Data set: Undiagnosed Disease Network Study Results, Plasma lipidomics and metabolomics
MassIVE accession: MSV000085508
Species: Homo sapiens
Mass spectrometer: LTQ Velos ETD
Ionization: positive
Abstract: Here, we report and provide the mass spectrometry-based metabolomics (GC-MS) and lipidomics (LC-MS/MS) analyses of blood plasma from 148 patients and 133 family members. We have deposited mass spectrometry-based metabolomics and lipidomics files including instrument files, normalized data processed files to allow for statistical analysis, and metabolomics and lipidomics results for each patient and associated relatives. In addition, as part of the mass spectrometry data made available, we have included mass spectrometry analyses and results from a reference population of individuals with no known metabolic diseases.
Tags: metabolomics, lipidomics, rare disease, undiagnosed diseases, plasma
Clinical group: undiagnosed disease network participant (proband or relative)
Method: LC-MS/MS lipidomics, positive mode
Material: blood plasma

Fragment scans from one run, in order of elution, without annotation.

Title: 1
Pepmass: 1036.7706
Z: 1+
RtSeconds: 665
masses: [1019.8564,954.7557,951.5496,954.0916,730.6050,952.5832,767.7607,341.3820,978.6199,729.3989,955.6057,975.8688,1018.7160,977.5801,995.1193,309.3245,385.4645,573.2866,485.3053,976.8177,1007.4801,311.2990]
heights: [1000,273,246,100,97,85,78,68,67,57,56,53,53,52,38,37,37,36,34,34,29,27]

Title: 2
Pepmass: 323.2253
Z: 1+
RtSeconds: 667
masses: [305.2076,306.2686,263.1764,287.2322,171.0902,236.2156,123.1302,291.2856,280.2993,295.2168,238.9478,235.1656,223.1472,249.2852,224.0270,277.3253,278.2581,289.2181,238.0618,141.1581,117.1326,191.1855]
heights: [1000,314,300,157,141,126,109,108,106,90,89,80,58,57,57,56,55,54,54,43,42,39]

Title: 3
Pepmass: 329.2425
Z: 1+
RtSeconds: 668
masses: [311.3073,247.0428,253.1251,312.2300,268.3052,251.1055,255.2660,137.0910,283.2954,269.2079,297.1893,183.1791,273.1748,271.2612,270.1551,239.2712,244.1403,117.1088,175.0766,293.2627,252.3042,287.1327]
heights: [1000,308,306,292,234,231,231,194,179,176,136,136,113,91,89,89,85,77,74,70,69,69]

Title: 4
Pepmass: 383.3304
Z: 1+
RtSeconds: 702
masses: [365.2560,366.2328,157.0628,323.2607,247.2672,300.9598,325.2645,257.0779,298.9695,239.1297,285.2189,229.1893,297.9262,163.1972,309.1617,324.2007,355.3291,175.1344,95.1141,179.1319,225.1956,185.2293]
heights: [1000,125,115,113,107,107,96,77,72,65,62,59,59,52,51,50,49,48,47,45,42,41]

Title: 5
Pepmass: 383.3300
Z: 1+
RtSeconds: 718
masses: [365.2769,157.0643,247.2486,163.1080,323.0952,175.0928,243.2301,301.1760,213.1995,355.2989,253.1867,366.2818,225.1195,161.1159,239.1826,325.0993,177.1229,229.1252,143.1611,341.3393,324.1441,269.3094]
heights: [1000,184,135,130,124,116,100,94,92,92,83,82,81,80,79,76,70,68,67,66,61,59]

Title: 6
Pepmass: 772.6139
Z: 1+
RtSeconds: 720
masses: [133.0858,128.9535,184.0732,589.4419,177.1123,713.4294,619.4038,222.9126,740.3907,587.2077,422.3697,582.6031,754.4582,294.2648,143.8724,482.1745,379.0975,220.8819,422.8345,271.1908,243.2594]
heights: [1000,783,738,459,303,218,150,94,86,84,80,80,76,75,72,71,67,62,60,58,54]

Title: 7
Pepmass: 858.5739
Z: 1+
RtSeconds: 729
masses: [773.2412,777.2037,798.2562,776.2645,800.5239,840.5577,799.3297,802.4963,814.6460,801.2430,774.1459,733.4954,836.9274,736.6150,761.2942,827.6772,722.1888,841.4416,742.5005,222.1630,735.7277,577.9351]
heights: [1000,643,497,393,383,348,339,306,264,219,164,157,143,132,129,125,124,114,107,105,101,101]

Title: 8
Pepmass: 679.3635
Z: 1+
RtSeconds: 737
masses: [619.4629,661.3943,621.3538,597.1860,662.5912,593.8554,623.3284,620.5329,561.4038,629.5219,647.6440,563.1878,583.3465,649.1226,635.7838,618.5193,515.1326,607.6028,539.5217,625.7239,670.6315,381.2632]
heights: [1000,979,859,618,505,472,289,224,211,199,170,158,157,131,130,130,127,125,122,120,111,109]

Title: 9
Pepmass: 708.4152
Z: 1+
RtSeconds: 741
masses: [621.3107,509.1853,626.4245,565.2499,549.3867,128.9534,453.1242,279.1135,335.1768,623.4010,433.1528,625.4156,184.0726,271.2052,223.0553,629.8007,566.7068,98.8688,566.2968]
heights: [1000,365,119,78,76,64,62,62,61,59,57,40,38,33,25,24,21,21,21]

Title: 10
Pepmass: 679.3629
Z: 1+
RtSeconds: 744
masses: [662.4605,619.3584,379.1942,621.1756,597.1818,661.5963,593.7608,635.2277,425.5017,592.2939,605.3270,529.4041,660.7269,594.8217,615.4818,664.2407,521.2495,323.2194,538.5319,623.3629,651.4967,573.0760]
heights: [1000,913,872,836,713,653,647,322,308,303,276,244,223,207,192,176,166,157,154,152,149,123]

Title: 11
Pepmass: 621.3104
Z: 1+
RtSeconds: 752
masses: [184.0732,621.3142,509.1864,271.2062,128.9534,279.1140,335.1759,223.0519,453.1209,341.2066,433.1523,215.1422,343.2217,619.3519,519.3034,133.0855,213.1617,184.1770,353.7507,241.2003,121.0644,140.9391]
heights: [1000,494,349,238,225,211,180,173,172,165,161,109,76,48,45,44,44,43,43,42,41,41]

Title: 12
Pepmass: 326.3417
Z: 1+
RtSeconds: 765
masses: [308.3416,239.1900,309.2244,244.8078,267.3365,265.2459,250.8571,142.1340,242.0066,266.2713,267.9838,178.0118,291.3023,69.0976,282.2383,183.1685,172.0033,284.0336,271.2374,202.0366,256.2658,318.1963]
heights: [1000,561,537,447,442,418,297,217,206,188,180,146,137,121,117,114,110,104,101,97,96,95]

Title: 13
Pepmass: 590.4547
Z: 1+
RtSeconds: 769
masses: [573.3781,590.4524,572.5099,505.0837,184.1235,506.0398,508.2590,532.2297,530.1425,513.4262,508.9802,571.7119,498.4225,546.9094,574.6639,533.1276,546.2072,489.1647,451.0982,308.2734,323.0608,582.0120]
heights: [1000,757,431,363,254,139,135,106,100,88,82,77,74,70,66,65,62,50,48,48,46,46]

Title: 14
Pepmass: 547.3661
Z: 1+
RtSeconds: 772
masses: [529.5756,528.5691,530.3602,462.8906,503.5782,489.1765,393.4356,419.2245,405.4263,517.4246,461.6761,486.9595,515.3898,538.3812,488.0956,464.9221,181.1261,263.1163,237.2436,459.5570,305.1023,521.1074]
heights: [1000,533,231,184,158,156,148,148,117,116,109,106,98,96,85,81,73,68,61,59,54,52]

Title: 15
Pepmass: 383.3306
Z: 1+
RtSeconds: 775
masses: [365.2469,247.2397,323.2078,157.0415,163.0609,253.2534,325.2628,271.1473,255.1718,147.0572,211.0978,175.1242,109.0948,239.1940,339.0576,299.0208,243.1490,337.3860,135.0888,340.2585,285.3026,366.3367]
heights: [1000,193,161,132,115,113,100,95,88,88,79,79,77,69,68,68,68,64,60,58,56,56]

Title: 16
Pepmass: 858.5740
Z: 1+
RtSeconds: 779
masses: [184.0731,128.9536,738.5438,107.8711,680.3383,528.3742,738.9323,155.8375,672.0425,666.4069,310.1217,630.0389,450.1930]
heights: [1000,690,381,237,224,212,189,181,180,177,171,170,158]

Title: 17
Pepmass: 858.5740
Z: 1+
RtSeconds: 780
masses: [773.4687,777.2219,798.9559,840.6537,800.7872,814.7532,738.7393,776.5334,739.8629,841.6265,774.3644,796.9213,762.5999,802.4305,485.4355,722.6609,698.6664,757.3068,781.5276,760.6372,813.4711,733.4398]
heights: [1000,348,271,263,249,236,228,202,198,191,136,131,124,105,100,94,94,91,86,84,82,80]

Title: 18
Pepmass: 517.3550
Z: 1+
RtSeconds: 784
masses: [499.4524,432.9976,435.1028,459.2449,431.8417,481.5756,485.5115,279.1693,261.1439,374.4587,457.1416,487.4494,475.3867,373.2301,407.3421,435.9659,402.2946,419.3674,253.1794,177.1141,385.2445,331.1978]
heights: [1000,172,160,142,117,116,107,82,80,66,59,59,58,58,57,55,52,50,46,46,44,43]

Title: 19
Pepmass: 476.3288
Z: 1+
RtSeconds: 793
masses: [459.2596,458.4229,390.9515,418.2391,391.9863,419.1206,393.9301,416.1219,395.0048,441.2925,460.4484,420.4183,417.0327,357.3322,413.1672]
heights: [1000,174,163,96,62,58,57,52,41,34,28,23,23,21,21]

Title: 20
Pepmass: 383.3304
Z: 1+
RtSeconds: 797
masses: [365.3893,247.3012,323.3607,163.2101,157.1455,81.1150,327.1133,211.2209,301.1709,271.2928,213.2009,299.2810,239.1969,275.3267,107.1111,366.3448,253.1684,324.3860,175.0192,325.3660,285.2740,201.1847]
heights: [1000,175,159,135,131,88,73,69,66,66,64,63,60,54,54,53,53,49,48,45,43,42]

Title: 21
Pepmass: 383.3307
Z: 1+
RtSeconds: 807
masses: [365.2313,323.2213,366.3517,163.2123,157.0143,247.2651,253.2307,325.0453,298.9666,271.2032,351.2821,145.1406,301.0904,81.0795,303.2528,135.1168,259.3232,203.2206,355.4041,324.1444,245.2660,149.0904]
heights: [1000,155,145,143,124,109,106,90,86,74,59,56,53,50,50,50,48,46,45,45,44,42]

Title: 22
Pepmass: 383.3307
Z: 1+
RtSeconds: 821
masses: [365.4303,247.3097,163.1877,157.1725,239.2301,271.3038,257.2590,325.3271,175.1400,253.3156,225.2089,347.2173,299.0381,171.1777,213.2509,165.1438,133.1691,95.1157,231.2258,227.2878,107.0980,326.2356]
heights: [1000,211,136,89,80,75,61,61,60,56,49,45,41,36,36,34,34,34,33,32,31,28]

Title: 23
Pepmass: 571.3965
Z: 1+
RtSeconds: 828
masses: [571.3909,554.4396,553.4149,563.2308,511.1627,552.7260,527.2424,513.3221,487.1974,486.1149,413.2627,455.0027,489.1213,272.3263,512.4712,562.3042,490.0791,371.1505,497.3557,535.2778,514.2955,385.3266]
heights: [1000,116,96,56,54,36,34,34,33,31,31,29,28,27,26,23,22,21,18,16,15,15]

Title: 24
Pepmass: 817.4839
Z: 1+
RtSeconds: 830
masses: [282.9318,535.4438,557.4161,575.4404,264.9210]
heights: [1000,297,275,40,24]

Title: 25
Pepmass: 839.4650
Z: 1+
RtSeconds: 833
masses: [286.9118,569.1784,720.5085,821.4724]
heights: [1000,54,53,21]

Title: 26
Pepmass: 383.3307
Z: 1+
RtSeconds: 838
masses: [383.3304,365.2971,323.0743,163.1695,157.1276,299.2436,247.2508,325.2004,301.2274,107.0518,219.1874,253.2706,366.2655,271.2689,355.2319,281.2721,324.0290,351.3230,173.1341,96.9550,225.2195,109.0405]
heights: [1000,869,123,116,94,91,84,72,69,66,60,57,57,55,47,46,46,41,40,37,36,35]

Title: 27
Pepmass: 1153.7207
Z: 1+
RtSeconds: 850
masses: [1068.5574,1037.8638,1127.4026,1135.6425,1095.7021,1096.4795,1136.6028,1009.0272,1056.5254,621.9439,1109.5939,903.7130,831.5367,1030.7225,264.2001,726.9075,795.5311,1071.9113,736.9349,1090.4504,717.0326,824.2131]
heights: [1000,797,637,626,582,483,419,382,328,320,275,258,224,218,205,187,184,181,173,170,154,144]

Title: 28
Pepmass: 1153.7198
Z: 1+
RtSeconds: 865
masses: [1071.5422,1068.8035,1072.3190,1093.3737,1095.3317,799.4219,893.7586,764.4089,1109.4703,266.0854,869.6058,1121.7341,1110.8557,897.6456,1076.8289,820.3549,1057.5479,1051.4603,1091.5146,1010.7894,547.2594,1135.4246]
heights: [1000,839,822,815,759,419,392,358,346,323,288,283,283,250,243,220,218,200,197,192,191,191]

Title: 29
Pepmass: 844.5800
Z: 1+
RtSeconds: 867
masses: [759.3643,785.3978,762.5612,264.2169,662.2856,826.6662,808.2418,618.3939,801.8325,411.3374,784.6911,705.1557,626.2065,794.8407,504.6593,786.4039,818.1376,800.8881,781.4167,308.2906,690.4656,772.2352]
heights: [1000,838,570,440,334,324,294,267,241,239,231,231,221,220,220,217,205,204,199,194,189,179]

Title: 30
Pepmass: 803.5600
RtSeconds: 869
masses: [219.1745,220.1779,221.1811,184.0734]
heights: [1000,742,183,130]

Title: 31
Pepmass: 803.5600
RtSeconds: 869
masses: [219.1552,220.1524,786.4816,221.1624,785.4778,730.4379,203.2049,204.1495,729.4763,561.5981,784.3542,562.3473]
heights: [1000,860,547,183,127,125,59,54,39,30,26,25]

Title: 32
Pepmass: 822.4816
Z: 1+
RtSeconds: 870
masses: [766.5234,604.3128,763.6018,548.2769,386.1779,740.4218,736.9841,778.5519,184.1265,804.5327,737.8472,762.4183,805.4925,760.2885,639.5482,792.5256,786.4987,560.4152]
heights: [1000,861,174,153,121,87,84,64,61,61,52,51,32,28,22,22,21,20]

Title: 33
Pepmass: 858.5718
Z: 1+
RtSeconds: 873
masses: [773.1692,799.4528,777.2003,774.0314,800.4312,673.4993,776.2770,762.3611,840.4636,801.1043,640.0757,841.2897,738.5645,814.7648,739.4521,823.2100,798.1448,814.1331,733.3527,511.4059,795.0712,757.9848]
heights: [1000,616,563,521,477,467,466,320,301,270,219,181,142,138,130,126,121,117,116,114,113,112]

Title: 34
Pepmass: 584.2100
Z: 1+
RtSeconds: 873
masses: [237.0794,239.0760,238.0797,313.0964,311.0978,312.0993]
heights: [1000,508,279,56,43,20]

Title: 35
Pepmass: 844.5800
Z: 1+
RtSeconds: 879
masses: [724.5450,759.1729,762.3378,785.4746,520.5427,264.2099,786.5679,784.3254,826.3976,502.4291,827.3581,800.4529,742.0548,772.2399,803.5209,813.2238,763.2949,626.3140,768.8810,770.2280,801.2925,725.3350]
heights: [1000,902,662,618,515,450,410,402,348,304,229,202,186,172,169,161,157,156,147,144,142,131]

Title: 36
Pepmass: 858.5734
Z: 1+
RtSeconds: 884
masses: [800.7155,773.4264,799.5826,777.1099,840.7598,798.4130,755.2038,841.5214,688.5963,741.6052,722.6394,776.2302,809.3444,836.6600,683.6789,687.5823,648.4597,673.5972,826.2408,701.3086,774.3039,666.7832]
heights: [1000,779,585,405,349,316,305,254,167,163,144,130,128,125,123,94,92,91,89,85,83,82]

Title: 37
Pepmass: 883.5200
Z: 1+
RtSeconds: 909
masses: [283.0189,284.0222,285.0232,623.4922,601.5096,314.2773,313.2738,622.4896,600.5079,265.0085,621.4847,203.0528,641.5033,315.2785,599.5015]
heights: [1000,265,153,96,89,54,52,49,43,37,29,23,23,20,20]

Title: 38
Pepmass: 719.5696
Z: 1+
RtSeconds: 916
masses: [465.3118,184.0363,701.6354,702.4895,659.3666,637.2218,675.1042,447.3849,700.5134,573.7065,623.5434,661.4868,431.0268,640.5630]
heights: [1000,194,157,34,32,30,27,25,25,25,23,23,22,21]

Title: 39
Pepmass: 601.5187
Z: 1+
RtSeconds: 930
masses: [265.1993,319.2204,263.1939,527.4966,245.1451,247.1984,321.2256,149.0800,163.0932,135.0621,175.1004,545.5634,177.1387,147.0527,301.2278,339.2310,161.0740,189.0978,133.0710,509.5048,137.0990,191.1051]
heights: [1000,907,831,361,222,220,217,168,152,141,137,133,107,107,101,83,72,68,66,65,59,58]

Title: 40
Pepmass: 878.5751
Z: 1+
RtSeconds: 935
masses: [286.8933,819.5536,820.6149,618.4968,861.6608,791.5419,793.2917,818.7612,796.2166,792.5400,860.6334,775.4240,840.5534,794.2338,842.5017,661.5209,739.4222,578.7040,847.4974,762.9831,760.7184,579.4832]
heights: [1000,260,236,213,170,157,150,148,145,142,120,118,104,95,95,88,85,81,73,67,63,57]

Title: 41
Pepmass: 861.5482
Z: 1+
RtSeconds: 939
masses: [776.5460,601.5567,801.6425,802.6306,779.4850,844.0605,676.7327,803.4776,844.6975,741.6337,778.6304,777.4454,697.3876,825.6511,721.4985,832.4859,817.7858]
heights: [1000,241,103,78,49,48,47,43,41,41,36,33,30,28,26,25,23]

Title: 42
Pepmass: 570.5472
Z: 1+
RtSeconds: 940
masses: [272.2996,225.1746,254.2872,328.3199,496.5154,135.1624,149.0322,123.0820,271.3161,207.2282,137.0902,172.1576,121.0524,151.1180,158.1515,514.5800,163.0951,310.3506]
heights: [1000,443,207,151,114,92,63,48,47,41,40,35,33,29,28,27,25,20]

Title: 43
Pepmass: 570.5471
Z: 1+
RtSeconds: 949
masses: [272.3298,225.2275,254.2893,328.3461,496.6745,135.0515,514.5314,149.1671,123.1331,158.2070,121.0768,172.1380,153.0947,273.2318,207.2346,137.1298,151.1687,163.1615,177.2230,552.7344,226.2618]
heights: [1000,470,226,162,136,109,65,63,44,44,43,42,36,35,33,32,29,29,28,23,22]

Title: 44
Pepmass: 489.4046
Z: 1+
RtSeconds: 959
masses: [431.3758,471.3535,447.4438,472.2815,429.3360,481.0295,430.4756,457.4561,413.3861]
heights: [1000,157,142,63,55,44,25,21,21]

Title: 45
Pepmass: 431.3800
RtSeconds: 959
masses: [167.0375,413.3105,165.0425,166.0581,403.3194,207.0670,402.3225,412.3252,205.0959,221.0660,206.0738,191.0826,163.1013,164.0956,193.0193,291.1773,235.0774,219.1285,151.0509,220.1078,177.0577,305.1886]
heights: [1000,785,685,512,411,268,180,156,155,149,114,95,95,80,79,77,75,67,67,65,64,62]

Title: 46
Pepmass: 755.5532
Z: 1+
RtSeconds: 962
masses: [184.0734,638.4519,514.4595,185.0770,570.5471,697.5259,124.9998]
heights: [1000,201,163,127,64,45,28]

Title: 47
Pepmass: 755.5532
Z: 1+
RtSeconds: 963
masses: [570.5402,697.5405,184.0319,184.9948]
heights: [1000,427,209,23]

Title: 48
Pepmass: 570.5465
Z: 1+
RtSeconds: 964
masses: [272.3016,225.1731,254.3010,328.3260,496.5146,135.1532,149.0302,207.2224,123.0982,158.1634,172.1886,121.1081,137.1204,514.5006,163.1634,151.1286,283.3343,153.1556,125.0759]
heights: [1000,442,202,145,125,85,56,43,43,40,36,33,33,30,28,28,26,23,20]

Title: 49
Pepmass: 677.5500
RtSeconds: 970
masses: [184.0734,185.0770,186.0778,124.9998]
heights: [1000,291,127,21]

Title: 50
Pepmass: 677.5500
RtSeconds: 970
masses: [184.0111,185.0368,186.0713,659.4892]
heights: [1000,367,156,155]

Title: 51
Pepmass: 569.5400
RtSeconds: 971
masses: [272.2383,225.1301,254.2117,328.2863,496.4651,135.0285,149.0615,137.0640,207.1477,123.0545,121.0282,151.0918,158.1134,163.1031,153.0130,172.1521,514.4615]
heights: [1000,448,210,125,123,93,63,50,49,45,43,37,35,30,30,28,24]

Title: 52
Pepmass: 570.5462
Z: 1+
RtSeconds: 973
masses: [272.3375,225.2294,273.3228,254.3207,328.3713,496.5527,226.2671,135.0728,149.1404,123.0848,497.5573,151.1655,121.0643,137.1470,158.1989,514.5882,153.1702]
heights: [1000,474,225,190,164,115,91,83,51,51,50,44,40,40,36,36,27]

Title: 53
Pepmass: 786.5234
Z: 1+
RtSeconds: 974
masses: [786.5322,198.8866,544.2784,632.5128,712.4667,768.5078,497.2231,522.2869,645.5499,183.9991,601.5936,470.3019,610.5688,334.2496,361.1616,216.9884]
heights: [1000,466,112,75,44,36,28,23,18,15,15,14,13,12,10,10]

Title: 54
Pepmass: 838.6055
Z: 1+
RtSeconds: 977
masses: [802.4825,779.5631,806.6810,780.6031,803.1475,511.3182,184.0526,653.6750,727.6084,820.5934,756.6040,791.7218,778.6683,751.4541,813.0342,433.2770,726.5273,698.7646,465.3157,549.2214,753.3136,757.4363]
heights: [1000,257,190,180,79,77,62,60,52,49,44,42,41,36,35,33,32,30,30,30,30,29]

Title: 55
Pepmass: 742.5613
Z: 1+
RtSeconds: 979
masses: [619.4426,683.5213,618.4614,184.0524,684.5529,570.5570,559.4270,682.7236,657.3591,724.7524,597.5359]
heights: [1000,320,164,159,51,39,38,37,22,21,21]

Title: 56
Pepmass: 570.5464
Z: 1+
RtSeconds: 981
masses: [570.5493,272.3066,225.1836,328.3351,553.4680,135.0571,271.3065,123.0216,149.0850,207.1548,514.5663,121.1314,226.1328,552.4860,371.2895,153.1445,136.1633,310.3177]
heights: [1000,542,238,80,61,37,37,34,30,29,26,25,24,20,17,15,14,11]

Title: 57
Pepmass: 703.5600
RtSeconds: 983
masses: [184.0190,185.0474,685.5519,186.0480,684.5942]
heights: [1000,275,122,119,43]

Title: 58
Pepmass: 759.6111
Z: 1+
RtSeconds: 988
masses: [700.5394,576.5373,184.0121,701.5613,715.6325,621.1259,741.7299,723.6678,664.4671,597.5018,573.5420,620.2274,577.4937,724.7056,504.2841,730.6143,742.5694,699.7656,341.1926,505.2733,716.6354,617.6054]
heights: [1000,363,193,157,118,106,83,72,67,60,58,53,49,48,43,39,37,36,33,32,28,28]

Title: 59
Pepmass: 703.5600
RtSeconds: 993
masses: [184.0067,185.0254,685.5257,186.0206]
heights: [1000,326,165,129]

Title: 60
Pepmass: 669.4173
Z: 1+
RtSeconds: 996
masses: [611.3888,651.6066,545.4772,587.1599,544.4987,284.2582,607.3870,567.5162,648.1679,579.7214,652.5052,414.6814,565.7952,493.4037]
heights: [1000,57,46,41,32,28,27,23,22,22,21,21,21,20]

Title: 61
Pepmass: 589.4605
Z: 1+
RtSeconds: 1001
masses: [531.4258,571.6729,504.8346,530.7523,529.4249,277.0189,484.8821,263.1186,469.4195,419.3820,501.3248,553.3937,319.3412,278.9472,580.5374,495.7773,539.3391,570.5588,165.1361,357.1831,471.4211,565.6024]
heights: [1000,110,96,93,64,60,57,54,53,46,41,41,39,37,36,33,32,31,30,29,29,29]

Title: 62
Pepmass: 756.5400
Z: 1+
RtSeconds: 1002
masses: [184.0409,185.0379,571.6068,186.0636,615.5827]
heights: [1000,259,140,86,29]

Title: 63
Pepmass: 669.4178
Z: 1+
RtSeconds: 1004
masses: [611.4140,650.4388,651.5493,311.2861,612.1596,660.5109,639.7356,293.2296,593.6547,609.4159,638.1135,495.4259,652.5048,584.9741,507.6903,367.0338,638.8865,626.1020,472.2064,429.4065,588.1176,565.3463]
heights: [1000,132,129,117,109,90,78,78,76,73,73,70,67,63,61,60,59,56,54,53,53,52]
